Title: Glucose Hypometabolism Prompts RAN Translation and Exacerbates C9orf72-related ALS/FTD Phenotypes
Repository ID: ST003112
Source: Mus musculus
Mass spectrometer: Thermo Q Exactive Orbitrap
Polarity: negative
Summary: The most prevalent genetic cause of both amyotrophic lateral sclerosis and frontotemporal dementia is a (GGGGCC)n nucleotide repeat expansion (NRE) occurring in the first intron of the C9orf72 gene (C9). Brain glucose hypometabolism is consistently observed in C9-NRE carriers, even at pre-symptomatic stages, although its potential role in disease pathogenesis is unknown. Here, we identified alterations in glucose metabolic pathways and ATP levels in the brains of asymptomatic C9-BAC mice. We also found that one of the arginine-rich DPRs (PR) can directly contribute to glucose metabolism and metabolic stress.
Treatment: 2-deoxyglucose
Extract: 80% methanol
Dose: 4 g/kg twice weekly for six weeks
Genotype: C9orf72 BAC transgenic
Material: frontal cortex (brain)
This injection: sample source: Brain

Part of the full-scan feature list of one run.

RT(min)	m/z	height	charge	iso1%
10.14	201.077	2.8e4	-	-
10.16	156.001	1.8e5	-	-
10.16	336.105	8.2e4	-	-
10.16	245.114	8.1e4	-	-
10.16	372.971	6.0e4	-	-
10.16	218.078	5.7e4	-	-
10.16	164.000	5.6e4	-	-
10.16	152.035	5.3e4	-	-
10.16	239.140	5.1e4	-	-
10.16	166.044	4.9e4	-	-
10.16	401.130	4.6e4	-	-
10.16	268.072	4.3e4	-	-
10.16	129.092	4.0e4	-	-
10.16	419.957	3.6e4	-	-
10.16	112.015	3.5e4	-	-
10.16	218.031	3.2e4	-	-
10.18	401.946	1.0e5	-	-
10.18	279.077	9.1e4	-	-
10.18	147.020	7.6e4	-	-
10.18	124.196	7.2e4	-	-
10.18	771.062	7.0e4	-	-
10.18	490.150	5.4e4	-	-
10.18	257.078	4.5e4	-	-
10.18	303.051	4.0e4	-	-
10.18	362.076	3.7e4	-	-
10.18	138.031	3.4e4	-	-
10.18	275.089	3.1e4	-	-
10.18	305.088	3.1e4	-	-
10.18	175.061	2.8e4	-	-
10.18	134.025	2.5e4	-	-
10.20	145.055	3.7e5	-	-
10.20	313.113	1.0e5	-	-
10.20	121.039	8.1e4	-	-
10.20	237.061	5.4e4	-	-
10.20	243.039	4.1e4	-	-
10.20	291.027	3.6e4	-	-
10.22	227.065	3.7e5	-	-
10.22	211.001	2.7e5	-	-
10.22	103.004	1.7e5	-	-
10.22	156.998	1.4e5	-	-
